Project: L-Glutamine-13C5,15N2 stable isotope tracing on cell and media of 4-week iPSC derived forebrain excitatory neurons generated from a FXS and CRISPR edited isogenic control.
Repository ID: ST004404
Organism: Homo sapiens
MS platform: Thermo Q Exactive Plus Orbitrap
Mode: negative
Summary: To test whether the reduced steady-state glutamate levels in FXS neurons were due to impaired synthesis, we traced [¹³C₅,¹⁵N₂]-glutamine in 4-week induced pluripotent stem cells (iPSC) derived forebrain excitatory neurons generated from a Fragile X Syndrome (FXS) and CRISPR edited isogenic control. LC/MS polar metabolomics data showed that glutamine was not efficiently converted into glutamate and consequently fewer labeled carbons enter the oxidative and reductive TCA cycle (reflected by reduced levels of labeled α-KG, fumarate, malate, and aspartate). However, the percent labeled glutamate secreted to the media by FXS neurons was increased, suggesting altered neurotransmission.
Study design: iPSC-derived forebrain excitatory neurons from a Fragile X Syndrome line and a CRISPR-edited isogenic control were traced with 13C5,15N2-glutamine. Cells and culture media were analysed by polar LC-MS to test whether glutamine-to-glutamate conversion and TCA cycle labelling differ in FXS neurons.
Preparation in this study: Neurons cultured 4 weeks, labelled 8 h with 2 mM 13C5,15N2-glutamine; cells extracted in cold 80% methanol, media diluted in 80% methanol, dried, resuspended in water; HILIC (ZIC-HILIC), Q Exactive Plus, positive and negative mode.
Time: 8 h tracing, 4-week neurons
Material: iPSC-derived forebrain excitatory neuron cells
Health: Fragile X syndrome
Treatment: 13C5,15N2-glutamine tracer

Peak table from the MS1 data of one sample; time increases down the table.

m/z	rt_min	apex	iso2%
236.094	5.27	8.3e4	-
265.121	5.27	7.0e4	-
258.111	5.27	6.5e4	-
252.089	5.27	6.1e4	-
233.155	5.27	5.8e4	-
256.096	5.27	5.8e4	-
588.127	5.28	3.0e5	-
322.069	5.28	3.0e5	-
76.003	5.30	3.7e5	-
220.065	5.30	3.5e5	-
373.093	5.30	3.4e5	-
174.078	5.30	3.4e5	-
135.067	5.30	3.2e5	-
84.008	5.30	3.0e5	-
94.029	5.30	2.8e5	-
199.073	5.30	2.3e5	-
104.024	5.30	2.3e5	-
115.050	5.30	1.8e5	-
79.029	5.30	1.7e5	-
93.044	5.30	1.4e5	-
157.076	5.30	1.3e5	-
269.249	5.30	1.3e5	-
181.051	5.30	1.1e5	-
72.992	5.30	1.1e5	-
149.071	5.30	1.0e5	-
199.098	5.30	9.9e4	-
123.044	5.30	9.0e4	-
213.186	5.30	9.0e4	-
238.127	5.30	7.2e4	-
411.057	5.30	4.9e5	10
489.035	5.30	9.3e4	-
225.089	5.32	5.0e5	-
204.089	5.32	5.0e5	-
566.145	5.32	4.6e5	7
137.103	5.32	3.8e5	-
160.062	5.32	3.6e5	-
211.073	5.32	3.0e5	-
148.043	5.32	2.9e5	-
226.073	5.32	2.8e5	-
243.100	5.32	2.6e5	-
224.094	5.32	2.5e5	-
140.045	5.32	2.4e5	-
128.071	5.32	2.4e5	-
201.089	5.32	2.3e5	-
242.105	5.32	2.2e5	-
215.093	5.32	2.0e5	-
267.100	5.32	1.9e5	-
158.054	5.32	1.8e5	-
108.044	5.32	1.7e5	-
246.100	5.32	1.7e5	-
219.088	5.32	1.6e5	-
264.100	5.32	1.5e5	-
178.073	5.32	1.4e5	-
187.098	5.32	1.4e5	-
207.088	5.32	1.4e5	-
227.068	5.32	1.4e5	-
96.044	5.32	1.3e5	-
234.100	5.32	1.3e5	-
134.054	5.32	1.2e5	-
144.019	5.32	1.2e5	-
126.055	5.32	1.2e5	-
419.043	5.32	1.1e5	-
186.067	5.32	1.1e5	-
271.095	5.32	1.1e5	-
192.089	5.32	1.0e5	-
281.116	5.32	9.9e4	-
238.074	5.32	9.8e4	-
250.085	5.32	9.2e4	-
270.111	5.32	8.8e4	-
217.109	5.32	8.8e4	-
229.073	5.32	8.5e4	-
257.079	5.32	8.1e4	-
163.024	5.32	7.9e4	-
292.132	5.32	6.8e4	-
499.168	5.33	1.5e5	-
130.081	5.34	4.4e5	-
196.072	5.34	3.0e5	-
311.100	5.34	1.3e5	-
154.086	5.34	1.1e5	-
84.044	5.34	8.3e4	-
221.068	5.37	1.0e5	-
238.107	5.37	9.3e4	-
227.094	5.39	8.1e4	-
268.095	5.40	8.8e4	-
237.129	5.42	4.2e5	-
93.970	5.42	2.9e5	-
244.084	5.42	1.4e5	-
275.048	5.42	1.2e5	-
251.105	5.42	1.8e5	-
237.132	5.44	4.0e5	-
434.172	5.44	2.4e5	-
513.147	5.47	1.9e5	-
253.087	5.51	5.1e5	-
80.962	5.51	3.9e5	-
136.005	5.51	3.6e5	-
448.180	5.51	3.2e5	-
97.045	5.51	3.2e5	-
255.100	5.51	2.5e5	-
473.176	5.53	3.0e5	-
951.392	5.56	4.4e5	-
118.798	5.56	2.6e5	-
474.854	5.56	1.4e5	-
133.045	5.58	4.8e5	-
479.182	5.58	1.8e5	-
79.953	5.60	4.3e5	-
240.084	5.60	4.1e5	-
106.979	5.60	3.4e5	-
81.950	5.60	3.4e5	-
84.008	5.63	3.4e5	-
90.008	5.65	5.0e5	-
210.078	5.65	4.9e5	-
196.062	5.65	4.6e5	-
193.065	5.65	4.3e5	-
365.136	5.67	4.6e5	-
237.061	5.68	3.0e5	-
154.057	5.70	1.5e5	-
275.104	5.70	1.7e5	-
213.089	5.72	4.8e5	-
174.078	5.72	3.0e5	-
604.238	5.72	2.2e5	-
251.105	5.72	1.3e5	-
282.111	5.72	9.1e4	-
257.115	5.72	9.0e4	-
114.018	5.74	4.7e5	-
96.055	5.74	4.1e5	-
108.055	5.74	4.0e5	-
152.046	5.74	3.9e5	-
97.039	5.74	3.7e5	-
200.093	5.74	3.3e5	-
94.029	5.74	3.1e5	-
135.030	5.74	2.9e5	-
115.014	5.74	2.6e5	-
113.034	5.74	2.6e5	-
76.003	5.74	2.6e5	-
140.045	5.74	2.3e5	-
130.081	5.74	2.2e5	-
127.050	5.74	2.1e5	-
98.035	5.74	1.9e5	-
199.073	5.74	1.8e5	-
203.057	5.74	1.7e5	-
182.046	5.74	1.6e5	-
115.050	5.74	1.3e5	-
143.034	5.74	1.1e5	-
237.041	5.74	8.4e4	-
518.220	5.75	4.3e5	-
388.143	5.75	8.1e4	-
146.035	5.77	4.9e5	-
160.051	5.77	4.8e5	-
125.034	5.77	4.2e5	-
135.055	5.77	4.1e5	-
119.024	5.77	4.0e5	-
190.073	5.77	3.7e5	-
201.078	5.77	3.5e5	-
134.071	5.77	3.4e5	-
100.039	5.77	3.1e5	-
150.039	5.77	2.4e5	-
160.062	5.77	2.2e5	-
151.061	5.77	1.8e5	-
224.094	5.77	1.7e5	-
176.057	5.77	1.7e5	-
177.041	5.77	1.6e5	-
153.030	5.77	1.5e5	-
132.039	5.77	1.5e5	-
171.102	5.77	1.5e5	-
170.046	5.77	1.5e5	-
122.071	5.77	1.4e5	-
189.041	5.77	1.2e5	-
125.071	5.77	1.1e5	-
144.019	5.77	1.1e5	-
119.043	5.77	1.1e5	-
192.077	5.77	1.1e5	-
181.051	5.77	1.1e5	-
170.081	5.77	9.4e4	-
250.085	5.77	9.1e4	-
254.105	5.77	7.9e4	-
523.213	5.77	6.0e4	-
226.084	5.77	5.8e4	-
296.127	5.77	5.8e4	-
257.080	5.77	5.7e4	-
518.229	5.77	2.9e5	-
564.246	5.77	1.3e5	-
503.149	5.77	6.1e4	-
74.023	5.79	4.5e5	-
414.101	5.79	3.3e5	-
101.060	5.79	2.8e5	-
429.176	5.79	2.6e5	-
218.104	5.79	2.6e5	-
341.120	5.79	2.4e5	-
158.035	5.79	1.9e5	-
149.035	5.79	1.6e5	-
187.073	5.79	1.3e5	-
246.099	5.79	1.1e5	-
402.108	5.79	9.4e4	-
227.105	5.79	9.2e4	-
126.030	5.79	8.8e4	-
266.116	5.79	8.7e4	-
165.066	5.79	8.5e4	-
557.257	5.79	8.2e4	-
197.058	5.79	7.5e4	-
286.111	5.79	6.9e4	-
524.210	5.79	1.8e5	-
260.114	5.79	1.7e5	-
242.104	5.79	1.4e5	-
258.100	5.79	8.5e4	-
525.131	5.79	8.1e4	-
231.088	5.79	6.5e4	-
259.095	5.79	6.1e4	-
273.111	5.79	5.9e4	-
234.100	5.79	5.8e4	-
281.116	5.79	5.5e4	-
455.135	5.81	4.9e5	-
87.039	5.81	2.8e5	-
158.060	5.81	1.2e5	-
72.008	5.81	9.1e4	-
437.162	5.81	8.9e4	-
121.059	5.81	8.5e4	-
164.065	5.81	7.2e4	-
271.095	5.81	6.7e4	-
139.006	5.81	6.2e4	-
458.200	5.82	9.2e4	-
240.099	5.82	8.8e4	-
757.254	5.84	1.0e5	-
156.066	5.84	8.3e4	-
735.268	5.84	6.9e4	-
513.147	5.84	1.3e5	-
143.035	5.86	1.1e5	-
194.056	5.86	5.7e4	-
292.141	5.87	5.6e4	-
119.034	5.89	1.6e5	-
419.043	5.89	1.0e5	-
138.038	5.89	6.6e4	-
612.146	5.89	8.3e4	-
538.206	5.89	7.5e4	-
375.135	5.91	1.9e5	-
239.140	5.91	1.3e5	-
124.990	5.91	1.0e5	-
93.044	5.93	3.4e5	-
193.035	5.93	2.7e5	-
225.064	5.93	7.3e4	-
463.164	5.93	6.3e4	-
117.020	5.96	2.5e5	-
489.035	5.96	1.8e5	14
161.082	5.98	3.2e5	-
135.067	5.98	2.5e5	-
158.071	5.98	2.2e5	-
176.082	5.98	2.2e5	-
243.100	5.98	1.9e5	-
172.070	5.98	1.6e5	-
147.055	5.98	1.6e5	-
143.035	5.98	1.5e5	-
155.045	5.98	1.2e5	-
214.109	5.98	1.2e5	-
190.062	5.98	1.2e5	-
106.036	5.98	9.2e4	-
176.065	5.98	7.6e4	-
270.111	5.98	7.6e4	-
84.044	5.98	7.5e4	-
221.068	5.98	6.9e4	-
249.055	5.98	6.7e4	-
245.116	5.98	6.7e4	-
181.072	5.98	6.7e4	-
256.084	5.98	5.9e4	-
276.100	5.98	5.8e4	-
140.034	5.98	5.7e4	-
173.046	6.00	4.6e5	-
173.082	6.00	4.5e5	-
133.040	6.00	4.3e5	-
133.059	6.00	2.6e5	-
191.093	6.00	2.1e5	-
178.061	6.00	2.1e5	-
199.062	6.00	2.1e5	-
135.019	6.00	1.7e5	-
95.060	6.00	1.4e5	-
217.073	6.00	1.3e5	-
141.066	6.00	1.2e5	-
197.083	6.00	1.2e5	-
197.058	6.00	1.0e5	-
151.070	6.00	8.3e4	-
187.081	6.00	7.9e4	-
249.089	6.00	7.2e4	-
519.155	6.00	6.9e4	-
102.018	6.00	6.5e4	-
241.121	6.00	6.1e4	-
185.118	6.00	5.6e4	-
227.093	6.00	5.5e4	-
177.077	6.03	5.1e5	-
116.024	6.03	4.2e5	-
184.062	6.03	3.9e5	-
111.019	6.03	3.6e5	-
164.046	6.03	3.5e5	-
117.020	6.03	3.3e5	-
94.003	6.03	3.3e5	-
150.030	6.03	3.0e5	-
123.019	6.03	3.0e5	-
185.083	6.03	3.0e5	-
138.030	6.03	2.9e5	-
166.061	6.03	2.9e5	-
89.013	6.03	2.9e5	-
155.035	6.03	2.8e5	-
188.057	6.03	2.7e5	-
120.019	6.03	2.7e5	-
139.050	6.03	2.7e5	-
151.050	6.03	2.4e5	-
200.057	6.03	2.3e5	-
96.008	6.03	2.3e5	-
104.024	6.03	2.3e5	-
193.072	6.03	2.2e5	-
182.056	6.03	2.1e5	-
162.078	6.03	2.1e5	-
211.073	6.03	2.0e5	-
118.004	6.03	1.9e5	-
185.046	6.03	1.9e5	-
239.105	6.03	1.6e5	-
360.971	6.03	1.4e5	-
218.068	6.03	1.4e5	-
215.093	6.03	1.3e5	-
201.089	6.03	1.2e5	-
219.088	6.03	1.2e5	-
100.003	6.03	1.1e5	-
137.071	6.03	1.1e5	-
123.030	6.03	1.1e5	-
186.041	6.03	1.0e5	-
108.032	6.03	1.0e5	-
126.030	6.03	9.2e4	-
141.030	6.03	9.2e4	-
174.041	6.03	9.0e4	-
84.027	6.03	9.0e4	-
164.065	6.03	8.6e4	-
242.068	6.03	8.1e4	-
121.003	6.03	7.9e4	-
170.072	6.03	7.8e4	-
235.073	6.03	7.2e4	-
188.082	6.03	6.9e4	-
202.109	6.03	5.6e4	-
204.089	6.05	3.2e5	-
172.051	6.05	1.6e5	-
167.057	6.05	1.1e5	-
72.992	6.05	9.5e4	-
195.067	6.05	9.1e4	-
189.089	6.05	5.9e4	-
117.055	6.05	5.8e4	-
233.104	6.05	5.5e4	-
285.111	6.06	5.6e4	-
299.079	6.08	4.2e5	-
299.066	6.08	2.0e5	-
99.044	6.08	1.2e5	-
365.038	6.08	9.9e4	-
215.068	6.08	9.6e4	-
199.098	6.08	7.2e4	-
383.057	6.08	5.8e4	-
328.045	6.08	4.5e5	-
322.069	6.10	8.9e4	-
194.905	6.10	8.7e4	-
80.010	6.10	8.2e4	-
116.927	6.12	1.2e5	-
176.071	6.12	8.1e4	-
127.075	6.12	6.7e4	-
118.050	6.12	5.8e4	-
257.240	6.12	5.6e4	-
165.066	6.15	6.3e4	-
294.111	6.15	6.1e4	-
296.127	6.15	5.9e4	-
130.091	6.17	6.4e4	-
117.019	6.20	2.2e5	-
174.041	6.20	8.3e4	-
106.043	6.20	8.1e4	-
162.055	6.20	7.6e4	-
122.966	6.20	7.5e4	-
105.018	6.20	6.6e4	-
122.054	6.20	6.2e4	-
151.039	6.22	6.3e4	-
151.025	6.25	3.2e5	-
162.959	6.25	1.6e5	-
79.956	6.25	1.2e5	-
194.082	6.25	9.2e4	-
130.091	6.25	7.0e4	-
136.039	6.25	5.6e4	-
228.932	6.25	9.0e4	-
254.105	6.27	3.0e5	-
239.071	6.27	2.1e5	-
294.994	6.27	1.4e5	-
186.113	6.27	1.3e5	-
219.077	6.27	6.9e4	-
168.049	6.27	6.5e4	-
100.984	6.29	1.6e5	-
171.040	6.32	7.9e4	-
198.954	6.32	6.8e4	-
116.066	6.34	2.9e5	-
126.055	6.34	1.1e5	-
116.078	6.34	9.6e4	-
156.066	6.34	5.6e4	-
313.931	6.34	5.5e4	-
255.133	6.36	3.4e5	-
187.097	6.36	1.9e5	-
79.956	6.36	1.5e5	-
339.200	6.36	1.4e5	-
156.064	6.36	1.1e5	-
132.039	6.36	1.0e5	-
262.029	6.36	9.6e4	-
153.066	6.36	8.6e4	-
